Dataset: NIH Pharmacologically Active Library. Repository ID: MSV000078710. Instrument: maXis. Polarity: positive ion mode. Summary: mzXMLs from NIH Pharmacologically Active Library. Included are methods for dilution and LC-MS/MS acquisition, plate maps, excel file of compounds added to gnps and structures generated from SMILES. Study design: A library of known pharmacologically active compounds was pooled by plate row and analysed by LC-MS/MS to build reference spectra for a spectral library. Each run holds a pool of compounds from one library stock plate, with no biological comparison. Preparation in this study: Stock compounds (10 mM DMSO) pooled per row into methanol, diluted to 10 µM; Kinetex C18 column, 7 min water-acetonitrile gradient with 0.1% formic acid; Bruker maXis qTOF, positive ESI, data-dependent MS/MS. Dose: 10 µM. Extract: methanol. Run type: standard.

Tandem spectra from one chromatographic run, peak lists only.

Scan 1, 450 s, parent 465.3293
70.052(10) | 121.103(9) | 163.107(9) | 171.121(9) | 179.143(11) | 186.038(13) | 186.222(25) | 187.227(17) | 222.072(9) | 223.081(10) | 224.084(16) | 227.185(9) | 252.118(100) | 315.107(9)

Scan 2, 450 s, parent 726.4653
685.435(100) | 686.437(47) | 687.442(11)

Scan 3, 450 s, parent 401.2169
84.096(60) | 147.120(64) | 155.973(60) | 170.073(67) | 208.030(56) | 262.044(67) | 264.040(82) | 264.105(100) | 285.113(54) | 312.038(65) | 323.057(59) | 352.675(84) | 353.681(62) | 384.340(58)

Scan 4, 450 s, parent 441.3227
101.063(34) | 126.967(37) | 201.121(36) | 225.099(48) | 278.079(61) | 300.199(45) | 324.652(100) | 346.160(33) | 352.678(81) | 353.189(90) | 353.669(50) | 354.175(38) | 354.673(51) | 398.225(40)

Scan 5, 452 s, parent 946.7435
286.211(46) | 307.111(60) | 363.167(96) | 419.216(58) | 439.204(46) | 476.302(35) | 495.263(100) | 551.321(36) | 552.326(36) | 607.391(44) | 663.446(88) | 664.455(46) | 686.433(39) | 699.950(32)

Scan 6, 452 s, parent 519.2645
60.075(11) | 143.015(15) | 199.148(9) | 245.151(10) | 255.909(13) | 405.847(10) | 470.292(11) | 479.267(23) | 480.285(10) | 489.237(10) | 495.605(10) | 504.211(10) | 517.345(15) | 519.262(100)

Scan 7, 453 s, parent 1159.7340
441.200(4) | 463.441(3) | 495.260(15) | 496.274(9) | 497.276(35) | 498.280(9) | 498.467(5) | 499.023(3) | 499.284(4) | 519.259(4) | 685.433(100) | 686.434(58) | 687.442(9) | 703.448(4)

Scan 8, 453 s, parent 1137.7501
439.197(18) | 479.267(82) | 480.272(26) | 495.262(92) | 496.268(33) | 551.328(97) | 552.331(37) | 553.322(14) | 607.392(100) | 608.400(29) | 663.455(78) | 664.456(55) | 685.433(76) | 686.433(24)

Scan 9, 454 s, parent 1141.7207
479.267(100) | 480.270(42) | 481.275(11) | 495.266(16) | 496.265(14) | 551.330(18) | 607.391(19) | 608.390(10) | 663.458(16) | 664.459(11) | 685.434(72) | 686.435(26) | 687.435(14) | 688.442(7)

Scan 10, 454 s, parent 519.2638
107.083(8) | 251.135(8) | 270.859(7) | 307.114(9) | 365.783(7) | 401.232(10) | 401.270(8) | 425.215(8) | 479.267(57) | 480.278(29) | 481.273(7) | 487.856(8) | 517.389(13) | 519.258(100)

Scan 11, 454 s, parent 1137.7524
439.201(18) | 473.381(14) | 479.266(96) | 480.268(15) | 495.263(100) | 496.270(23) | 551.326(53) | 552.328(25) | 607.394(73) | 608.392(29) | 663.451(49) | 664.457(33) | 685.433(74) | 686.437(28)

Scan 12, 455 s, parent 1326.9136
439.205(22) | 440.202(8) | 495.266(75) | 496.267(33) | 497.271(5) | 551.328(81) | 552.334(46) | 553.334(9) | 607.389(84) | 608.395(38) | 609.399(9) | 663.451(100) | 664.453(39) | 665.461(13)

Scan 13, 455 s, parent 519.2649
143.072(11) | 199.139(11) | 241.993(12) | 253.058(16) | 269.149(12) | 289.100(12) | 305.328(12) | 307.103(11) | 363.171(11) | 389.265(11) | 461.862(12) | 479.258(13) | 503.225(12) | 519.259(100)

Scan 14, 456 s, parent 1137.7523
259.173(13) | 439.202(18) | 495.266(100) | 496.266(34) | 497.261(16) | 551.327(64) | 552.332(25) | 607.388(61) | 608.394(57) | 663.453(83) | 664.462(54) | 685.432(18) | 685.442(14) | 686.448(19)

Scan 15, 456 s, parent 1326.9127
439.203(27) | 440.207(6) | 495.265(100) | 496.272(32) | 497.275(8) | 551.326(81) | 552.332(46) | 553.329(8) | 607.389(79) | 608.392(39) | 609.399(12) | 663.453(86) | 664.454(50) | 665.455(15)

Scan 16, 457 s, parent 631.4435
121.092(28) | 160.111(18) | 225.099(19) | 227.036(20) | 356.081(15) | 357.069(15) | 563.364(15) | 585.436(19) | 585.477(20) | 590.443(20) | 603.436(17) | 625.010(19) | 629.406(19) | 631.444(100)

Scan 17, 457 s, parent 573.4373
107.076(82) | 135.114(80) | 166.950(100) | 172.025(67) | 177.084(65) | 221.110(92) | 265.796(63) | 346.231(69) | 365.277(67) | 535.326(65) | 559.107(76) | 570.463(73) | 571.409(63) | 571.823(71)

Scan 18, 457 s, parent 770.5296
56.043(27) | 60.024(25) | 108.081(100) | 109.077(55) | 113.107(29) | 189.154(26) | 331.210(22) | 439.207(34) | 495.270(22) | 665.157(24) | 685.426(37) | 686.449(66) | 724.982(23) | 770.530(23)

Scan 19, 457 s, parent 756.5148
50.994(11) | 93.994(13) | 94.066(29) | 95.062(14) | 255.244(17) | 479.230(11) | 552.181(11) | 636.894(11) | 663.446(12) | 664.458(11) | 685.433(100) | 686.443(86) | 688.432(14) | 720.366(12)

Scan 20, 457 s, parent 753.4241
117.091(10) | 269.067(10) | 495.266(16) | 535.294(10) | 536.285(10) | 604.419(11) | 644.597(11) | 685.437(100) | 686.432(35) | 691.425(11) | 691.921(14) | 706.358(14) | 751.009(11) | 751.535(11)

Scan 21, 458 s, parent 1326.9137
383.141(6) | 439.200(10) | 495.265(79) | 496.269(33) | 497.269(6) | 551.328(94) | 552.330(35) | 553.335(11) | 607.388(85) | 608.390(38) | 609.392(11) | 663.453(100) | 664.455(52) | 665.456(22)

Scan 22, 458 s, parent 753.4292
48.951(11) | 94.064(26) | 235.040(12) | 420.112(12) | 478.150(11) | 647.408(18) | 663.450(15) | 675.902(13) | 685.437(100) | 686.431(67) | 691.910(15) | 692.413(11) | 749.412(12) | 750.535(21)

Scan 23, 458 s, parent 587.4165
131.070(10) | 138.093(8) | 186.220(7) | 206.126(7) | 244.208(7) | 267.265(9) | 393.209(9) | 450.331(10) | 505.336(9) | 519.267(7) | 541.395(7) | 580.168(8) | 585.516(10) | 587.408(100)

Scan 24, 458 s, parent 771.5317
108.082(100) | 109.079(52) | 110.088(28) | 237.116(19) | 260.084(18) | 383.120(17) | 471.333(17) | 551.294(20) | 668.374(15) | 669.326(15) | 685.433(43) | 686.435(33) | 686.477(20) | 769.511(18)

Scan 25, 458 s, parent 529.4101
109.102(23) | 137.148(23) | 218.105(21) | 226.955(22) | 303.106(22) | 321.182(19) | 351.237(23) | 418.910(25) | 457.263(20) | 492.315(23) | 526.316(30) | 526.487(22) | 527.374(22) | 529.413(100)

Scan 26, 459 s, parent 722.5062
383.139(3) | 439.202(4) | 495.266(11) | 496.268(3) | 551.326(4) | 607.389(3) | 608.392(2) | 685.436(100) | 686.440(17)

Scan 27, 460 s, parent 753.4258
94.066(29) | 424.206(19) | 640.938(17) | 647.422(27) | 662.429(20) | 682.578(18) | 684.280(17) | 685.430(100) | 686.439(94) | 687.442(42) | 692.406(24) | 749.990(20) | 750.998(17) | 751.495(18)

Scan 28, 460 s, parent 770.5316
108.082(100) | 109.081(24) | 110.078(12) | 195.004(13) | 385.141(13) | 495.261(15) | 496.262(17) | 519.843(16) | 550.131(13) | 607.401(12) | 663.469(12) | 685.431(36) | 686.450(15) | 766.499(19)

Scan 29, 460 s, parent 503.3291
143.008(52) | 170.008(67) | 197.066(48) | 217.203(58) | 222.025(51) | 235.055(64) | 245.217(49) | 291.110(100) | 309.943(51) | 355.236(75) | 386.224(49) | 501.337(59) | 501.371(62) | 501.410(77)

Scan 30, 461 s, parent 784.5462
107.075(10) | 122.097(100) | 123.096(14) | 124.088(15) | 161.130(2) | 383.141(2) | 439.200(8) | 440.207(4) | 495.267(4) | 496.266(3) | 551.325(4) | 552.330(3) | 607.395(3) | 663.454(3)

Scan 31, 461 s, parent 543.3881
60.994(11) | 150.142(12) | 189.160(14) | 190.133(11) | 261.138(14) | 362.937(9) | 451.379(9) | 457.259(9) | 497.366(8) | 512.329(10) | 523.448(8) | 535.608(8) | 541.719(8) | 543.384(100)

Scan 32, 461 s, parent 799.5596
107.066(13) | 133.076(21) | 134.093(31) | 136.040(10) | 136.113(100) | 137.110(30) | 170.034(10) | 175.133(12) | 245.077(10) | 383.136(11) | 685.439(16) | 686.445(15) | 795.533(13) | 797.490(10)

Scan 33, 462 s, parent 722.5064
383.141(6) | 439.204(10) | 440.203(3) | 495.263(11) | 496.269(6) | 551.323(12) | 552.327(4) | 607.392(8) | 608.390(4) | 664.450(2) | 685.433(100) | 686.436(24)

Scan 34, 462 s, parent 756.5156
81.955(14) | 94.067(52) | 294.755(15) | 439.195(21) | 606.368(13) | 647.413(20) | 685.432(100) | 686.436(94) | 687.437(22) | 691.423(14) | 691.924(13) | 740.443(15) | 752.406(14) | 753.460(15)

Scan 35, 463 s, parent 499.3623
94.065(11) | 97.087(11) | 173.134(10) | 175.154(14) | 297.048(12) | 321.196(10) | 396.975(11) | 411.088(10) | 441.229(11) | 442.220(11) | 461.306(14) | 480.044(14) | 492.734(10) | 499.359(100)

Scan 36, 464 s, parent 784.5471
46.987(3) | 83.912(2) | 107.075(4) | 122.097(100) | 123.092(18) | 124.088(12) | 236.951(2) | 383.136(3) | 439.202(6) | 495.259(17) | 496.251(3) | 551.332(5) | 553.340(2) | 607.387(4)

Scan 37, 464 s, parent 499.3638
127.149(96) | 163.154(81) | 169.091(83) | 177.790(73) | 229.200(73) | 237.061(94) | 239.180(96) | 294.017(92) | 399.290(100) | 403.189(75) | 496.323(94) | 497.261(87) | 497.397(81) | 497.463(77)

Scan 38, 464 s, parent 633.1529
111.040(26) | 165.093(32) | 216.145(27) | 225.057(33) | 281.038(30) | 359.065(30) | 382.361(33) | 445.234(26) | 520.133(33) | 618.761(32) | 631.421(34) | 631.443(26) | 631.458(36) | 633.144(100)

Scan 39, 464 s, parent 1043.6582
338.333(12) | 380.310(18) | 383.277(14) | 591.360(17) | 647.419(31) | 648.427(20) | 685.429(15) | 691.411(100) | 691.916(70) | 692.412(74) | 692.912(38) | 693.419(15) | 693.912(19) | 694.907(13)

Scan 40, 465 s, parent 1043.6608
591.354(9) | 607.391(11) | 647.425(25) | 648.420(18) | 691.411(100) | 691.911(86) | 692.414(22) | 692.912(26) | 693.414(16) | 693.899(20) | 694.427(11) | 695.415(9) | 699.404(11) | 720.381(16)

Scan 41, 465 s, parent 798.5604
98.100(18) | 133.075(21) | 134.095(36) | 136.020(17) | 136.112(100) | 137.109(45) | 138.113(18) | 440.207(17) | 495.273(30) | 666.343(16) | 685.431(21) | 686.428(23) | 687.452(17) | 795.542(41)

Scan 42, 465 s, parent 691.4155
326.306(12) | 347.183(14) | 371.281(13) | 467.831(13) | 496.266(18) | 551.323(21) | 678.404(13) | 685.457(22) | 686.473(19) | 687.436(52) | 688.442(100) | 688.806(12) | 689.334(13) | 689.446(32)

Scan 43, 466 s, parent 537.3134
142.141(6) | 208.036(5) | 274.996(5) | 276.774(6) | 282.284(7) | 291.222(6) | 298.955(6) | 317.337(6) | 329.087(11) | 330.088(6) | 439.070(5) | 451.819(6) | 534.355(6) | 537.309(100)

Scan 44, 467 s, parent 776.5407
114.094(66) | 116.104(20) | 383.134(19) | 439.204(58) | 440.209(27) | 495.264(85) | 496.269(38) | 551.327(39) | 552.336(24) | 607.389(100) | 608.399(27) | 663.445(31) | 664.454(17) | 693.994(24)

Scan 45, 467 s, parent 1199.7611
154.112(6) | 335.236(6) | 355.007(6) | 497.282(6) | 533.456(8) | 534.089(8) | 537.311(100) | 537.381(11) | 538.315(63) | 538.387(7) | 539.324(17) | 661.718(6) | 685.433(33) | 686.426(7)

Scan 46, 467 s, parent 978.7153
166.151(10) | 316.263(100) | 317.269(16) | 317.738(9) | 495.269(14) | 496.278(11) | 537.304(10) | 551.318(17) | 551.349(13) | 602.386(10) | 663.436(14) | 675.457(12) | 975.729(41) | 976.733(35)

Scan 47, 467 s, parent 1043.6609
176.119(19) | 377.295(28) | 379.294(25) | 380.296(38) | 381.323(31) | 383.274(31) | 591.351(21) | 685.439(21) | 691.411(100) | 691.914(59) | 692.407(63) | 692.924(34) | 693.405(26) | 700.889(26)

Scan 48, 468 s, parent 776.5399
114.092(34) | 363.176(17) | 383.130(16) | 439.203(69) | 440.206(22) | 495.268(100) | 496.267(41) | 497.271(17) | 551.327(60) | 552.326(21) | 607.387(66) | 608.384(24) | 663.450(40) | 665.447(18)

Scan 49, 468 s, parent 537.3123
98.977(30) | 190.874(35) | 222.806(23) | 255.238(26) | 270.191(28) | 282.277(29) | 283.286(25) | 303.169(23) | 312.794(28) | 330.092(52) | 373.239(31) | 426.274(28) | 495.278(28) | 537.313(100)

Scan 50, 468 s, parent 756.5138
94.065(100) | 95.066(31) | 360.216(18) | 495.266(30) | 551.330(18) | 667.331(18) | 685.254(20) | 685.430(70) | 686.447(57) | 686.521(19) | 687.436(26) | 695.393(18) | 720.369(19) | 756.512(22)

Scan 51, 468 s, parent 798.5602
112.072(10) | 134.097(27) | 134.901(9) | 136.017(9) | 136.071(9) | 136.113(100) | 137.108(27) | 138.112(12) | 139.101(9) | 467.310(9) | 551.322(12) | 685.434(17) | 755.275(10) | 796.541(10)

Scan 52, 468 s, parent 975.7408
242.929(21) | 251.913(20) | 309.126(58) | 314.320(19) | 316.161(20) | 316.262(60) | 317.141(20) | 317.270(30) | 551.323(34) | 552.313(19) | 607.395(27) | 655.410(24) | 685.453(21) | 975.738(100)

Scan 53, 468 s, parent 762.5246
383.148(39) | 439.206(65) | 440.216(32) | 495.267(100) | 496.266(38) | 551.320(31) | 552.321(30) | 553.327(25) | 607.382(50) | 608.392(45) | 663.466(31) | 665.473(25) | 685.405(22) | 754.122(20)

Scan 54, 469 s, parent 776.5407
109.074(40) | 114.093(33) | 384.142(30) | 439.207(49) | 495.261(100) | 496.270(33) | 551.329(31) | 552.333(29) | 580.864(22) | 607.393(53) | 608.395(68) | 663.463(28) | 664.448(25) | 702.792(22)

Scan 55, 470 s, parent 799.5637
80.940(13) | 122.084(10) | 134.097(16) | 136.112(100) | 136.868(14) | 137.108(46) | 138.091(11) | 138.107(11) | 315.327(11) | 344.212(10) | 495.253(12) | 554.200(10) | 685.443(12) | 686.429(14)

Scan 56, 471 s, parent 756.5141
93.967(16) | 94.066(78) | 95.071(20) | 324.927(21) | 495.273(30) | 551.371(19) | 594.223(18) | 605.198(18) | 665.322(22) | 685.439(82) | 686.260(17) | 686.438(100) | 687.432(19) | 692.913(24)

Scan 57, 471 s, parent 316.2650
112.999(6) | 123.084(6) | 146.962(7) | 174.090(8) | 196.081(6) | 201.062(6) | 230.160(6) | 233.106(6) | 257.063(6) | 286.215(7) | 300.229(28) | 301.236(12) | 307.244(6) | 316.262(100)

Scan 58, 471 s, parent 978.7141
184.890(2) | 312.329(3) | 313.231(3) | 315.194(3) | 316.048(2) | 316.109(3) | 316.264(100) | 317.266(28) | 318.145(3) | 318.264(4) | 551.311(3) | 686.427(3) | 975.738(14) | 976.735(14)

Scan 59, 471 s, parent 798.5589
107.072(8) | 134.097(18) | 136.113(100) | 137.112(18) | 195.004(9) | 439.220(12) | 495.257(11) | 496.261(11) | 551.326(9) | 552.353(11) | 607.371(12) | 608.388(8) | 685.438(9) | 686.430(8)

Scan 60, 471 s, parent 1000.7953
335.214(20) | 339.290(23) | 341.263(35) | 439.197(23) | 495.266(79) | 496.263(82) | 497.273(22) | 551.324(100) | 607.385(56) | 608.396(61) | 663.454(56) | 664.460(29) | 665.428(20) | 685.442(29)

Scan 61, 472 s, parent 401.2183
133.099(98) | 142.081(65) | 147.120(100) | 190.160(53) | 191.145(78) | 208.041(70) | 261.138(51) | 264.040(50) | 271.108(53) | 279.081(58) | 342.040(62) | 352.680(66) | 353.685(51) | 354.168(58)

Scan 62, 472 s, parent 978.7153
222.138(18) | 259.298(17) | 312.275(17) | 313.171(17) | 313.215(36) | 314.206(21) | 316.263(100) | 317.270(25) | 319.084(17) | 319.159(17) | 685.393(17) | 713.526(19) | 975.728(46) | 976.754(55)

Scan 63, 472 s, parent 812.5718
147.094(30) | 148.095(15) | 148.110(15) | 149.109(38) | 150.071(14) | 150.129(100) | 151.090(14) | 151.128(45) | 228.134(14) | 429.169(20) | 552.329(13) | 608.399(16) | 685.430(34) | 729.479(15)

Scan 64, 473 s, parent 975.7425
309.129(38) | 310.235(16) | 311.176(14) | 311.199(16) | 312.724(13) | 313.229(16) | 316.264(34) | 495.276(21) | 498.334(14) | 551.332(25) | 685.430(17) | 686.438(15) | 687.448(25) | 975.734(100)

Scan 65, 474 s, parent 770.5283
108.081(100) | 109.078(17) | 112.114(7) | 195.138(6) | 203.181(12) | 383.144(7) | 424.296(7) | 495.265(8) | 565.388(7) | 607.372(11) | 685.432(19) | 686.441(8) | 727.348(10) | 768.503(8)

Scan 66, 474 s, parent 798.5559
102.088(10) | 126.043(8) | 133.076(14) | 136.112(100) | 137.110(11) | 138.102(8) | 139.125(8) | 463.266(7) | 551.307(8) | 551.332(9) | 632.911(8) | 663.454(12) | 685.423(10) | 795.517(18)

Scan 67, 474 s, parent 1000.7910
336.257(42) | 338.338(36) | 341.257(40) | 439.205(55) | 495.264(100) | 496.265(53) | 551.325(88) | 552.327(31) | 607.384(61) | 663.451(86) | 664.455(62) | 664.505(33) | 665.449(32) | 685.439(73)

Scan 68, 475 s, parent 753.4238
86.101(11) | 94.065(53) | 479.223(10) | 647.419(20) | 664.440(12) | 685.436(100) | 686.435(85) | 687.439(18) | 693.405(11) | 721.378(13) | 722.381(12) | 750.033(12) | 750.521(12) | 750.983(12)

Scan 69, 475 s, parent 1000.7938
256.263(75) | 338.340(83) | 339.286(29) | 339.346(23) | 341.268(35) | 439.198(53) | 495.261(100) | 497.256(32) | 551.326(89) | 607.382(68) | 608.400(62) | 663.448(68) | 664.449(35) | 686.437(33)

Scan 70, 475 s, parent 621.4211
186.133(15) | 222.946(16) | 280.085(18) | 340.362(18) | 342.096(17) | 375.245(20) | 385.184(15) | 456.191(20) | 497.277(20) | 579.454(18) | 618.489(21) | 619.390(16) | 619.451(18) | 621.416(100)

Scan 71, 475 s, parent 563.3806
151.083(17) | 189.064(14) | 225.159(13) | 437.379(14) | 455.192(18) | 503.323(14) | 509.436(15) | 519.349(19) | 521.383(14) | 525.403(16) | 559.883(16) | 561.387(32) | 561.872(13) | 563.377(100)

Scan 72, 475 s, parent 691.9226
122.103(20) | 220.176(19) | 255.161(20) | 362.240(21) | 424.771(22) | 527.819(16) | 531.727(16) | 549.365(16) | 590.337(19) | 607.393(27) | 623.364(17) | 688.443(100) | 688.510(23) | 689.453(24)

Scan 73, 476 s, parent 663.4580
251.047(7) | 307.109(5) | 327.079(31) | 328.080(5) | 383.141(56) | 384.144(17) | 439.204(70) | 440.206(26) | 495.265(100) | 496.269(34) | 551.327(41) | 552.331(15) | 607.391(15) | 608.391(5)

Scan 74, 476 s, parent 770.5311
93.057(10) | 108.081(100) | 109.078(30) | 115.071(10) | 495.253(11) | 495.280(21) | 496.282(10) | 607.405(14) | 667.305(10) | 685.439(52) | 686.439(23) | 726.380(10) | 727.365(17) | 728.378(10)

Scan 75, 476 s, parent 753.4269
94.065(27) | 327.076(10) | 383.140(12) | 495.258(16) | 506.297(10) | 557.329(10) | 647.433(11) | 648.425(21) | 662.439(10) | 685.432(100) | 686.436(30) | 687.436(35) | 692.918(10) | 723.392(12)

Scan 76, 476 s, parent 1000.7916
338.339(100) | 341.265(25) | 383.139(20) | 439.195(30) | 440.203(34) | 495.264(54) | 496.268(51) | 551.325(64) | 552.322(19) | 607.385(74) | 608.398(27) | 609.403(26) | 663.452(92) | 664.445(27)

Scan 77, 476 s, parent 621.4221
132.989(15) | 220.155(16) | 270.905(14) | 311.304(15) | 340.361(18) | 358.356(13) | 360.020(15) | 399.132(16) | 466.295(14) | 531.456(14) | 617.911(17) | 619.401(24) | 619.881(15) | 621.417(100)

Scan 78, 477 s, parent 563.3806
133.952(17) | 143.082(14) | 158.083(16) | 203.911(15) | 247.153(15) | 291.096(15) | 307.110(14) | 361.850(20) | 390.247(16) | 510.623(15) | 521.410(16) | 525.458(14) | 560.388(15) | 563.375(100)

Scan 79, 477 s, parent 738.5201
175.135(34) | 251.070(40) | 304.178(32) | 383.142(36) | 410.250(33) | 439.204(46) | 495.264(43) | 551.325(100) | 564.385(35) | 589.312(36) | 648.409(32) | 685.436(35) | 735.451(39) | 736.825(31)

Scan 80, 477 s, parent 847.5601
170.081(24) | 185.111(100) | 186.122(49) | 187.103(21) | 187.120(33) | 188.104(35) | 188.148(27) | 195.764(27) | 274.972(22) | 495.256(36) | 608.402(25) | 685.431(68) | 686.440(23) | 752.401(21)

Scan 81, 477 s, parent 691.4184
147.117(10) | 298.209(9) | 344.275(9) | 362.081(8) | 362.699(10) | 441.204(10) | 450.728(8) | 511.703(10) | 551.360(10) | 606.437(9) | 678.980(11) | 687.442(63) | 688.442(100) | 689.446(35)

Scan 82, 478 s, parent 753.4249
80.922(9) | 94.065(66) | 139.110(9) | 158.085(9) | 393.316(10) | 439.187(10) | 685.433(100) | 686.427(33) | 687.442(32) | 688.437(10) | 691.375(12) | 693.888(9) | 720.358(9) | 750.840(10)

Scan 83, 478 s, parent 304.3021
49.054(33) | 59.011(39) | 91.051(34) | 95.087(47) | 132.004(29) | 158.098(40) | 180.069(48) | 187.949(32) | 194.072(31) | 212.238(100) | 229.070(44) | 261.846(46) | 262.126(31) | 290.157(34)

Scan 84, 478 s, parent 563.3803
53.007(13) | 93.064(15) | 95.086(14) | 108.078(15) | 199.148(12) | 240.145(14) | 299.128(14) | 317.905(16) | 336.231(12) | 388.260(12) | 495.300(13) | 521.368(28) | 561.388(45) | 563.376(100)

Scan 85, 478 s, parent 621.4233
121.105(63) | 122.097(66) | 150.138(63) | 151.122(88) | 267.206(81) | 284.936(69) | 323.111(81) | 347.996(57) | 419.244(69) | 455.189(100) | 553.806(61) | 618.441(78) | 618.890(85) | 619.439(73)

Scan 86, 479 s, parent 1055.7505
393.298(49) | 394.300(13) | 685.435(100) | 686.438(39) | 687.439(10)

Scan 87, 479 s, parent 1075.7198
301.142(6) | 413.264(42) | 414.265(11) | 415.273(3) | 685.434(100) | 686.437(52) | 687.440(15)

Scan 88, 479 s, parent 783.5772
122.097(100) | 123.093(12) | 124.089(16) | 281.174(5) | 301.142(13) | 393.295(100) | 394.301(24) | 395.302(5) | 413.265(66) | 414.268(22) | 495.260(13) | 496.265(7) | 551.320(9) | 607.387(6)

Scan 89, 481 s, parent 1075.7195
301.146(4) | 302.130(3) | 411.161(3) | 411.322(5) | 411.353(7) | 413.264(36) | 414.269(6) | 414.341(6) | 415.358(3) | 685.431(100) | 685.537(4) | 686.437(53) | 687.439(20) | 688.452(6)

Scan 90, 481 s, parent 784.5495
122.097(100) | 123.094(10) | 124.088(25) | 383.141(5) | 393.297(3) | 439.202(5) | 440.198(3) | 495.267(13) | 496.273(5) | 551.327(9) | 552.334(3) | 607.388(8) | 608.399(6) | 664.449(4)

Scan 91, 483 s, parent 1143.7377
481.285(17) | 482.288(6) | 664.452(2) | 685.435(100) | 686.437(39) | 687.442(10)
